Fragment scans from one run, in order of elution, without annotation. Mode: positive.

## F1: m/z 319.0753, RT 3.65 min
|mz|intensity|
|:---|:---|
|146.0940|69|
|169.8737|42|
|171.0552|62|
|172.0118|107|
|174.0388|266|
|174.0756|20|
|206.9432|37|
|214.9936|15|
|223.8042|14|
|229.8766|127|
|283.7964|35|
|283.8776|86|
|293.8594|16|
|315.2846|24|
|319.0748|1000|

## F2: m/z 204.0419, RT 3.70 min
|mz|intensity|
|:---|:---|
|67.9805|1000|
|76.0766|420|
|102.0365|375|
|120.9557|238|
|127.0165|159|

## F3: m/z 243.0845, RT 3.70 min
|mz|intensity|
|:---|:---|
|109.0244|166|
|110.0304|110|
|115.0373|1000|
|115.0823|43|
|115.8865|82|
|116.9320|181|
|123.0399|197|
|129.1010|125|
|147.0439|123|
|151.0357|287|
|183.1465|62|
|226.1048|135|

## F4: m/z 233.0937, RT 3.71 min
|mz|intensity|
|:---|:---|
|63.0357|267|
|134.9001|531|
|145.0189|94|
|148.9065|740|
|148.9455|81|
|174.0477|609|
|174.0843|57|
|175.0776|538|
|178.1231|978|
|178.1615|101|
|178.1797|70|
|191.0238|654|
|191.0603|76|
|198.9308|158|
|216.1591|1000|
|216.2213|53|

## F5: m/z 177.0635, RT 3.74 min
|mz|intensity|
|:---|:---|
|95.0589|811|
|95.9715|624|
|96.0001|79|
|96.9358|584|
|118.9209|422|
|120.9533|362|
|136.9299|1000|
|137.9217|902|
|137.9636|105|
|137.9881|53|
|138.8850|281|
|138.9631|377|
|139.1512|184|

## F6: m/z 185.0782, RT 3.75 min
|mz|intensity|
|:---|:---|
|67.0766|86|
|70.0639|77|
|74.9309|278|
|82.0649|1000|
|95.0874|312|
|95.1112|43|
|96.9601|680|
|98.9601|419|
|99.9693|750|
|100.9548|410|
|104.9263|236|
|106.9965|46|
|110.9549|323|
|114.9713|758|
|115.0041|69|
|155.8775|64|
|156.1035|43|
|185.0772|42|

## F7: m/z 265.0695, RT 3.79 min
|mz|intensity|
|:---|:---|
|71.9222|155|
|96.0830|422|
|100.9334|803|
|100.9599|84|
|112.9926|1000|
|119.0018|263|
|123.1191|129|
|149.9975|553|
|152.9870|312|
|163.9646|73|
|166.9984|805|
|173.0164|748|
|175.0064|427|
|176.0159|706|
|217.8340|219|
|222.0088|474|
|226.9072|234|
|246.9547|345|

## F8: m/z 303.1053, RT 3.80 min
|mz|intensity|
|:---|:---|
|113.0167|78|
|132.0434|834|
|133.9250|1000|
|133.9920|46|
|159.0260|344|
|163.1717|160|
|173.0447|407|
|249.9963|149|
|256.8673|378|
|256.8962|90|
|257.0548|576|
|257.1027|70|
|257.9009|266|
|270.0149|451|
|270.0531|58|
|303.1076|357|

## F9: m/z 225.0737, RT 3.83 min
|mz|intensity|
|:---|:---|
|93.9723|487|
|98.9437|676|
|98.9878|51|
|110.0708|564|
|110.9257|122|
|123.0265|668|
|123.0549|64|
|136.0585|501|
|138.9662|633|
|149.9051|1000|
|166.0148|310|
|168.9138|59|
|173.9169|389|

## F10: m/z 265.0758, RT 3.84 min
|mz|intensity|
|:---|:---|
|61.0269|493|
|62.9812|489|
|77.9677|1000|
|78.0028|102|
|92.0487|769|
|92.0895|51|
|145.0492|772|
|145.0902|50|
|146.9146|59|
|146.9719|262|
|151.9927|217|
|160.0637|856|
|162.9888|304|
|173.0199|368|
|176.0135|72|
|178.9028|81|
|206.8897|325|
|246.9243|149|

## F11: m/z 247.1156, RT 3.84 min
|mz|intensity|
|:---|:---|
|69.0321|613|
|72.0785|697|
|81.0325|1000|
|84.9592|854|
|115.9991|131|
|129.9637|332|
|131.0014|518|
|136.0590|204|
|139.9987|270|
|142.0831|397|
|160.0413|487|
|166.9088|726|
|181.8350|109|
|185.0100|747|
|188.9026|521|
|198.9282|493|
|231.0779|184|
|247.1127|878|

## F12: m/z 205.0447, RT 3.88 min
|mz|intensity|
|:---|:---|
|62.9813|1000|
|81.0194|88|
|84.9597|63|
|103.0125|680|
|106.9898|46|
|144.9121|53|
|147.0021|90|
|147.0216|106|
|150.0894|76|
|150.9155|104|
|187.0322|42|

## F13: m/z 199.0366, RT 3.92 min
|mz|intensity|
|:---|:---|
|62.0585|163|
|96.9611|295|
|96.9954|1000|
|97.0355|43|
|110.9368|148|
|122.9743|531|
|139.0045|133|
|139.0976|46|
|141.9320|240|
|158.8997|548|
|173.1053|216|

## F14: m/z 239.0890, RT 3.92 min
|mz|intensity|
|:---|:---|
|72.9360|516|
|72.9706|67|
|84.9578|445|
|109.9909|1000|
|125.0099|245|
|129.0017|377|
|136.9302|304|
|139.0036|47|
|170.8643|389|
|183.0592|42|
|183.1497|440|
|205.0426|356|
|208.0056|108|
|236.9786|179|
|239.0876|157|

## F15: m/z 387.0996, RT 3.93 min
|mz|intensity|
|:---|:---|
|62.9830|107|
|103.0121|198|
|124.9372|180|
|137.8259|47|
|143.0435|76|
|145.0223|414|
|147.0018|1000|
|168.9827|124|
|187.0341|92|
|205.0496|214|
|206.0442|157|
|208.0491|131|
|230.8541|157|
|246.1150|146|
|259.9966|110|
|265.2628|45|
|287.0406|87|
|324.4031|43|

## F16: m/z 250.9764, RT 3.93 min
|mz|intensity|
|:---|:---|
|81.9575|483|
|90.9002|265|
|97.0654|851|
|109.9925|520|
|111.8873|172|
|112.9698|558|
|135.9122|428|
|144.9154|1000|
|146.9647|540|
|165.0972|881|
|174.9214|539|
|176.1037|618|
|176.2155|87|
|194.1167|729|
|194.1596|124|
|194.9326|545|
|196.1333|192|
|232.9465|329|

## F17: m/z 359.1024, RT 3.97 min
|mz|intensity|
|:---|:---|
|96.9956|877|
|139.0060|363|
|140.0018|43|
|140.1791|63|
|155.0377|1000|
|179.0083|54|
|207.8123|123|
|254.9224|383|
|261.2922|41|
|269.9526|488|
|300.1221|49|
|301.0997|47|
|315.1304|226|

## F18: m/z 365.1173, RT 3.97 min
|mz|intensity|
|:---|:---|
|92.0687|147|
|98.9734|448|
|98.9948|62|
|108.0652|180|
|147.0013|325|
|167.0371|192|
|167.0584|71|
|185.0407|513|
|203.0576|62|
|204.9711|269|
|205.0436|652|
|205.2003|52|
|206.0434|54|
|213.8392|1000|
|258.9152|428|
|288.9194|79|
|302.0918|86|
|304.7389|317|

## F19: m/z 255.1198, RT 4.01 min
|mz|intensity|
|:---|:---|
|86.0317|567|
|86.0578|66|
|87.0543|47|
|88.0386|546|
|88.0765|47|
|91.0927|98|
|94.9759|744|
|95.0191|49|
|96.9953|489|
|122.9420|120|
|125.0197|1000|
|125.0898|164|
|159.9688|289|
|180.9452|418|
|182.0756|354|
|212.8899|168|
|214.1976|50|
|240.1543|205|

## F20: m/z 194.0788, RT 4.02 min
|mz|intensity|
|:---|:---|
|65.0230|871|
|72.9366|298|
|84.9603|179|
|85.0837|317|
|85.9460|440|
|108.0794|852|
|110.9891|1000|
|111.9456|656|
|111.9736|64|
|122.9664|288|
|123.9695|251|
|134.0604|219|
|136.0455|326|
|152.9025|947|
|152.9336|84|
|175.9187|409|
|182.7989|60|
|194.0782|208|

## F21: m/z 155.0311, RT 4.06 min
|mz|intensity|
|:---|:---|
|67.9321|512|
|72.9379|127|
|74.9277|384|
|74.9363|186|
|96.9969|1000|
|97.0403|65|
|101.0435|478|
|105.0518|116|
|116.9749|332|

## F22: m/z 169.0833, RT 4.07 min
|mz|intensity|
|:---|:---|
|84.0805|474|
|88.9072|265|
|89.9385|174|
|99.9425|440|
|112.9544|533|
|112.9679|509|
|113.9736|481|
|120.9535|481|
|124.9881|1000|
|137.0265|343|
|152.9780|297|

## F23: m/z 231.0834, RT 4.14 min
|mz|intensity|
|:---|:---|
|65.8859|99|
|74.0583|79|
|84.9579|130|
|85.0822|56|
|98.9560|195|
|100.9344|103|
|117.9631|239|
|127.9721|29|
|150.9136|235|
|151.9026|246|
|151.9455|30|
|156.8855|209|
|182.9308|296|
|182.9862|37|
|187.0548|544|
|208.8604|79|
|231.0797|1000|

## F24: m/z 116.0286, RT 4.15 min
|mz|intensity|
|:---|:---|
|60.9853|935|
|61.0066|57|
|70.0646|1000|
|70.0930|61|
|72.0797|564|
|72.8934|136|
|72.9866|225|
|73.0360|77|
|74.9304|430|
|75.0009|740|
|75.0839|84|
|75.1020|117|
|90.9007|421|
|99.9188|133|

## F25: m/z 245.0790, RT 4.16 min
|mz|intensity|
|:---|:---|
|76.0659|104|
|84.9592|1000|
|84.9982|57|
|112.9588|165|
|127.0750|353|
|139.9583|312|
|156.8680|270|
|188.9079|223|
|204.1122|326|
|204.1904|146|

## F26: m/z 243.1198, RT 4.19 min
|mz|intensity|
|:---|:---|
|67.0537|641|
|70.9407|69|
|74.9306|353|
|76.9270|442|
|111.0271|392|
|111.0528|71|
|126.0445|348|
|138.9215|50|
|140.8596|121|
|153.8994|56|
|154.1109|37|
|181.0133|48|
|209.8696|265|
|209.9117|31|
|243.1186|1000|

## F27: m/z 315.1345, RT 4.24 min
|mz|intensity|
|:---|:---|
|93.0674|154|
|116.0707|148|
|144.9730|51|
|144.9938|163|
|149.0580|112|
|157.8479|278|
|174.0188|590|
|186.0824|68|
|220.8790|139|
|233.0558|185|
|237.8576|112|
|256.0962|1000|
|257.0986|324|
|257.8771|68|
|263.1427|204|
|315.1369|213|

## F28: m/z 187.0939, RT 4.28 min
|mz|intensity|
|:---|:---|
|60.9855|1000|
|61.0004|256|
|61.9368|551|
|72.9354|417|
|74.9330|401|
|83.0866|467|
|84.0448|936|
|84.0708|112|
|97.9704|381|
|100.9311|260|
|100.9546|623|
|102.9519|352|
|103.9624|298|
|109.0631|333|
|120.9532|306|
|133.9653|511|
|140.0269|95|
|150.9112|102|

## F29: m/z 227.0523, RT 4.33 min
|mz|intensity|
|:---|:---|
|65.9881|375|
|84.9614|276|
|99.0548|1000|
|124.0069|547|
|133.9245|269|
|139.9779|323|
|156.8695|140|
|157.0420|292|
|167.0017|938|
|167.0597|74|
|169.0468|604|
|172.8065|82|
|184.1528|316|
|185.0796|843|
|185.1222|70|
|208.9444|312|
|212.9465|243|
|227.0507|769|

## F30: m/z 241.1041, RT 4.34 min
|mz|intensity|
|:---|:---|
|70.9577|871|
|100.0749|1000|
|100.1263|69|
|113.0689|424|
|115.0049|986|
|115.0489|67|
|123.0139|615|
|123.0612|48|
|135.9254|54|
|136.9318|254|
|166.1221|590|
|166.9990|559|
|167.8443|109|
|172.8595|539|
|177.2156|224|
|183.1098|552|
|223.0868|135|
|241.1001|308|

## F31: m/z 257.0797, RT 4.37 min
|mz|intensity|
|:---|:---|
|70.0641|968|
|70.0725|750|
|103.8496|136|
|137.1049|321|
|139.9923|488|
|142.0844|94|
|156.9937|198|
|173.8685|210|
|182.0815|215|
|192.9958|277|
|197.9684|1000|
|198.0229|74|
|198.9270|432|
|207.0651|487|
|218.8390|46|
|219.1703|78|
|221.9464|176|
|222.2737|97|

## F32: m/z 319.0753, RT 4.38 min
|mz|intensity|
|:---|:---|
|84.8750|225|
|128.0694|72|
|154.9312|192|
|165.8475|888|
|165.8979|76|
|175.7938|391|
|176.0704|363|
|201.7860|51|
|242.8189|1000|
|242.8682|51|
|242.8944|86|
|243.8288|494|
|263.1484|620|
|287.1342|196|
|290.0133|260|
|313.8801|170|
|319.0719|629|

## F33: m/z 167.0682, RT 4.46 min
|mz|intensity|
|:---|:---|
|70.9824|76|
|82.9779|45|
|84.0802|163|
|84.9597|1000|
|87.0511|44|
|120.0873|43|
|121.0830|93|
|136.0502|58|

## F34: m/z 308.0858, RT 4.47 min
|mz|intensity|
|:---|:---|
|89.0456|98|
|136.0781|485|
|137.0461|283|
|141.9589|662|
|176.0408|189|
|177.0438|269|
|180.8751|219|
|193.8572|1000|
|221.0038|324|
|226.8897|863|
|226.9589|53|
|245.2216|58|
|249.0089|51|
|249.0445|61|
|249.1210|253|
|259.0379|227|
|259.2212|68|
|264.9715|51|

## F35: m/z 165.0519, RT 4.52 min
|mz|intensity|
|:---|:---|
|81.0462|108|
|84.9601|1000|
|85.0984|41|
|96.0514|69|
|103.0545|202|
|120.0794|143|
|121.0821|79|

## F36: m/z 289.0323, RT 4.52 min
|mz|intensity|
|:---|:---|
|62.9014|217|
|84.9569|433|
|100.0752|641|
|101.9761|220|
|104.0958|96|
|136.0618|272|
|209.0257|536|
|214.0819|694|
|244.1542|120|
|263.0479|1000|
|263.1175|87|

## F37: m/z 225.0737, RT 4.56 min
|mz|intensity|
|:---|:---|
|60.0795|1000|
|84.0427|769|
|84.0830|47|
|84.9588|853|
|109.0773|489|
|116.0706|572|
|137.9651|470|
|166.9350|149|
|172.0178|522|

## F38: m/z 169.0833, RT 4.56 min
|mz|intensity|
|:---|:---|
|67.9351|897|
|72.9352|287|
|77.0371|300|
|83.9475|384|
|87.1121|203|
|88.9059|458|
|90.9032|690|
|90.9467|66|
|96.9356|394|
|98.0588|1000|
|98.0965|69|
|106.9499|538|
|121.9522|329|

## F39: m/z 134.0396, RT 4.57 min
|mz|intensity|
|:---|:---|
|60.9857|185|
|61.0313|57|
|80.0499|455|
|86.0178|215|
|88.0379|415|
|91.0528|217|
|92.9005|1000|
|93.0144|417|
|94.0400|382|
|120.0191|908|
|120.0479|140|
|120.9937|454|

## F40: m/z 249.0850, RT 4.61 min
|mz|intensity|
|:---|:---|
|100.9890|445|
|137.0425|1000|
|137.1353|151|
|148.1119|287|
|149.9054|155|
|160.1765|163|
|198.9300|306|
|207.9818|329|
|216.9362|195|
|231.1644|144|
|232.0287|170|

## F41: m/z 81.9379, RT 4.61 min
|mz|intensity|
|:---|:---|
|66.6493|130|
|81.9364|1000|

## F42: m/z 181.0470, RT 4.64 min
|mz|intensity|
|:---|:---|
|77.0592|57|
|84.9601|51|
|94.9606|63|
|95.9736|126|
|97.9685|1000|
|98.9534|48|
|98.9681|146|
|100.9308|105|
|104.9578|82|

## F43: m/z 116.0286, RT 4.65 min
|mz|intensity|
|:---|:---|
|60.9862|1000|
|67.0532|401|
|72.9860|607|
|73.0093|52|
|74.9291|445|
|74.9582|48|
|75.0002|442|
|90.9011|275|
|92.0572|408|
|109.1084|79|

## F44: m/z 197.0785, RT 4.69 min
|mz|intensity|
|:---|:---|
|86.9749|1000|
|87.0118|44|
|91.0319|139|
|95.0858|394|
|96.9599|439|
|108.9960|195|
|111.9133|271|
|120.9701|263|
|129.0100|408|
|138.9683|97|
|145.9091|916|
|150.9838|813|
|151.0292|68|
|176.8824|360|
|197.0780|617|

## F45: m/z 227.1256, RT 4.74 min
|mz|intensity|
|:---|:---|
|84.9613|377|
|86.9531|615|
|112.9879|112|
|120.0878|194|
|121.0498|527|
|140.9188|321|
|149.9021|1000|
|149.9535|46|
|182.0659|381|
|191.1179|447|
|227.1229|365|

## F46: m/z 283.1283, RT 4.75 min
|mz|intensity|
|:---|:---|
|60.0794|977|
|95.0859|740|
|108.0759|116|
|121.0605|450|
|121.0817|71|
|148.0738|1000|
|149.0791|643|
|154.9754|139|
|162.1685|134|
|168.8586|680|
|172.2033|113|
|190.9152|248|
|191.1185|690|
|191.1607|75|
|199.0241|387|
|206.8924|218|
|220.8778|323|
|248.1340|114|

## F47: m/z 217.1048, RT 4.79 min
|mz|intensity|
|:---|:---|
|73.9431|411|
|82.9438|1000|
|84.0778|580|
|86.0588|669|
|99.9061|328|
|109.0227|391|
|115.0321|631|
|128.9447|671|
|128.9997|659|
|130.0481|743|
|132.9922|198|
|133.0493|451|
|135.8680|917|
|135.8994|152|
|152.9110|337|
|157.0400|394|
|177.9574|160|
|182.9075|881|

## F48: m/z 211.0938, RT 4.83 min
|mz|intensity|
|:---|:---|
|84.0461|199|
|96.0542|747|
|122.9657|331|
|123.9108|1000|
|135.1297|52|
|151.8937|931|
|151.9284|127|
|156.9758|829|
|157.0089|147|
|171.1085|161|
|196.1082|554|

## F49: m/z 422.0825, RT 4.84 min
|mz|intensity|
|:---|:---|
|162.0708|71|
|208.0964|1000|
|208.1560|57|
|212.0373|324|
|342.6960|403|
|362.0461|394|
|369.8195|348|
|422.0822|449|

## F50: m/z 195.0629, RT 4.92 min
|mz|intensity|
|:---|:---|
|68.9629|366|
|83.0166|310|
|85.9428|207|
|86.0864|55|
|90.0335|425|
|114.9426|1000|
|133.0205|275|
|136.9080|51|
|138.9643|478|
|156.9261|161|

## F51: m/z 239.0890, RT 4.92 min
|mz|intensity|
|:---|:---|
|77.9924|82|
|98.0959|257|
|113.0556|774|
|113.9624|567|
|115.9537|698|
|117.0118|348|
|128.9844|582|
|168.1595|203|
|170.1172|1000|
|175.9180|523|
|179.0856|400|
|189.2176|121|
|205.0142|194|

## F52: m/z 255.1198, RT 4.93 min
|mz|intensity|
|:---|:---|
|80.9463|572|
|84.9114|536|
|84.9580|510|
|140.9108|1000|
|151.9917|623|
|162.1724|197|
|172.9925|341|
|179.0652|789|
|237.0714|282|
|237.1066|567|
|238.0030|798|
|238.0480|72|

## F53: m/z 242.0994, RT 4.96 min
|mz|intensity|
|:---|:---|
|114.0677|365|
|126.9713|140|
|132.9634|344|
|143.0282|259|
|143.0522|39|
|165.0207|330|
|165.0565|27|
|165.0878|27|
|173.0946|207|
|201.0727|52|
|224.0870|285|
|242.0979|1000|

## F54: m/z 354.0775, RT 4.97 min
|mz|intensity|
|:---|:---|
|84.0489|113|
|88.9209|173|
|112.0397|791|
|112.0821|70|
|122.0063|262|
|124.0057|946|
|130.0478|616|
|160.0020|1000|
|164.1065|298|
|166.9977|434|
|178.0339|537|
|222.1126|163|
|254.8646|348|
|259.1515|101|
|265.1512|413|
|293.1458|722|

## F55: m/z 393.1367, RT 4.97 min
|mz|intensity|
|:---|:---|
|80.9473|967|
|80.9743|85|
|90.9737|768|
|110.9871|752|
|117.0953|75|
|133.9799|90|
|142.0969|157|
|148.1104|222|
|165.8831|70|
|166.0847|594|
|186.9988|184|
|199.0032|85|
|213.0180|285|
|231.2720|169|
|278.0106|896|
|298.1990|79|
|358.8637|417|
|393.1364|1000|

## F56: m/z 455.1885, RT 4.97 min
|mz|intensity|
|:---|:---|
|121.0631|332|
|169.0929|474|
|224.0871|131|
|236.9549|1000|
|270.8541|951|
|309.9398|757|
|321.9836|218|
|330.1819|456|
|354.7556|422|
|357.7167|493|
|357.7489|83|
|370.9311|476|
|370.9821|55|
|379.3309|192|
|397.1825|177|
|455.1901|688|

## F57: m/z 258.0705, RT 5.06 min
|mz|intensity|
|:---|:---|
|88.0759|444|
|91.0633|230|
|128.0016|1000|
|133.9274|122|
|136.0618|135|
|144.9247|113|
|145.1031|186|
|169.0197|351|
|198.9274|429|
|198.9591|54|
|200.0596|161|
|210.8656|275|

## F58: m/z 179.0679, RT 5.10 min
|mz|intensity|
|:---|:---|
|84.9923|181|
|93.9729|591|
|95.9725|1000|
|96.0153|47|
|96.0903|47|
|96.9391|348|
|96.9688|99|
|97.9684|235|
|100.9324|473|
|109.0757|296|
|120.9526|953|
|124.1092|196|
|124.9637|441|
|124.9947|42|
|132.9952|60|
|134.8950|442|
|138.9657|209|

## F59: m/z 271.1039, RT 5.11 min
|mz|intensity|
|:---|:---|
|60.0529|126|
|65.0587|142|
|84.9585|526|
|86.0973|845|
|108.8977|128|
|110.0784|1000|
|110.1113|92|
|153.0252|313|
|165.0224|575|
|177.8739|72|
|190.8434|274|
|196.9141|64|
|210.0936|461|
|226.0127|211|
|227.8793|592|
|230.9540|349|
|238.9071|619|
|244.8840|227|

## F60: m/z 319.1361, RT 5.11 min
|mz|intensity|
|:---|:---|
|77.0140|549|
|97.0283|840|
|98.0992|171|
|98.1101|45|
|129.0495|150|
|144.9355|594|
|220.1758|111|
|228.1082|60|
|236.9458|220|
|242.7924|258|
|287.8208|1000|
|289.7112|87|
|304.1889|703|

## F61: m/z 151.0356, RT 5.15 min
|mz|intensity|
|:---|:---|
|61.9360|49|
|62.9565|276|
|66.0170|688|
|66.0491|69|
|66.9328|337|
|68.0155|223|
|68.9822|1000|
|69.9819|136|
|70.9788|122|
|83.9742|247|
|98.9619|414|
|104.9587|288|
|110.0046|157|
|110.0238|48|
|120.0803|280|

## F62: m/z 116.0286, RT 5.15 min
|mz|intensity|
|:---|:---|
|60.9865|539|
|61.0931|108|
|70.0638|798|
|71.9281|555|
|71.9666|44|
|71.9774|60|
|72.0796|795|
|74.9351|1000|
|74.9633|73|
|85.0733|40|
|107.0725|901|
|107.1332|64|

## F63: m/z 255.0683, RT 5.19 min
|mz|intensity|
|:---|:---|
|86.0962|272|
|127.8820|318|
|131.9282|882|
|137.9646|484|
|143.9230|49|
|153.0870|396|
|155.9962|322|
|160.0484|191|
|168.0162|412|
|190.9986|334|
|191.0257|60|
|192.9027|152|
|196.1338|151|
|196.7862|99|
|198.9278|1000|
|198.9640|112|
|225.8676|366|
|229.7716|65|

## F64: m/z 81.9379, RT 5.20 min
|mz|intensity|
|:---|:---|
|60.3529|203|
|81.9369|1000|

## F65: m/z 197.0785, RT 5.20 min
|mz|intensity|
|:---|:---|
|64.9843|60|
|81.0710|211|
|84.9578|141|
|94.9669|52|
|96.9609|801|
|102.0122|137|
|109.1484|87|
|111.0291|610|
|112.9550|375|
|113.9627|1000|
|121.0655|493|
|138.9632|125|
|140.9148|401|
|166.9526|402|

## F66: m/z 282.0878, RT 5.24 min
|mz|intensity|
|:---|:---|
|74.9300|302|
|94.0305|193|
|170.0484|300|
|177.0118|134|
|199.0502|251|
|203.1531|93|
|204.8112|67|
|204.8696|76|
|211.0510|1000|
|219.8583|299|
|220.8734|263|
|226.9065|84|
|266.1334|136|
|266.1513|53|

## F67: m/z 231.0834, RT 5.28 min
|mz|intensity|
|:---|:---|
|60.0792|46|
|85.0286|1000|
|100.9907|145|
|110.0064|63|
|145.0147|83|
|150.9160|57|
|173.0800|53|
|189.0438|82|
|231.0836|250|

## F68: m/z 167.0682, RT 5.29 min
|mz|intensity|
|:---|:---|
|67.9800|101|
|84.9600|1000|
|92.9662|171|
|97.0067|55|
|125.9627|151|
|138.9369|101|

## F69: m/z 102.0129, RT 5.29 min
|mz|intensity|
|:---|:---|
|60.9860|1000|
|62.9821|242|
|78.9941|103|
|85.0626|133|

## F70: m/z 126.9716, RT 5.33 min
|mz|intensity|
|:---|:---|
|60.9858|1000|
|61.0550|57|
|79.0559|626|
|79.0942|41|
|88.9807|541|
|96.1079|61|

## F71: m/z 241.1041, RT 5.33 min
|mz|intensity|
|:---|:---|
|74.9304|745|
|81.0712|135|
|115.8696|123|
|154.0155|1000|
|160.9128|826|
|165.8628|814|
|182.0509|137|
|202.9706|730|

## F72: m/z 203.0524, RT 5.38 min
|mz|intensity|
|:---|:---|
|62.0598|690|
|72.0504|189|
|72.0792|645|
|72.0981|88|
|76.9728|375|
|86.9546|556|
|104.0968|382|
|106.1453|246|
|112.9543|324|
|114.9838|1000|
|146.0565|268|
|160.9880|416|
|173.8826|73|
|186.9355|810|

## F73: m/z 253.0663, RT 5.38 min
|mz|intensity|
|:---|:---|
|84.9585|587|
|84.9796|74|
|99.0822|598|
|121.1156|78|
|135.0787|198|
|140.9120|410|
|162.1153|39|
|170.9205|253|
|173.8649|254|
|177.8748|120|
|193.9067|894|
|193.9834|44|
|209.9570|138|
|211.0268|586|
|211.0724|61|
|212.7695|125|
|253.0632|1000|

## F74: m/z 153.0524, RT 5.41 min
|mz|intensity|
|:---|:---|
|66.9868|162|
|67.9351|1000|
|67.9763|50|
|68.0157|383|
|68.9650|487|
|85.9457|297|
|86.0655|808|
|86.0921|89|
|86.1123|45|
|94.0637|642|
|112.9215|180|
|138.9673|267|

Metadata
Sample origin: Homo sapiens
Instrument: 6540 Q-TOF LC/MS
Treatment: IL-12/IL-18 plus anti-CD3/CD28
Material: MAIT cells (CD161+ TCR Va7.2+), intracellular extract
Time: 16 h
Study: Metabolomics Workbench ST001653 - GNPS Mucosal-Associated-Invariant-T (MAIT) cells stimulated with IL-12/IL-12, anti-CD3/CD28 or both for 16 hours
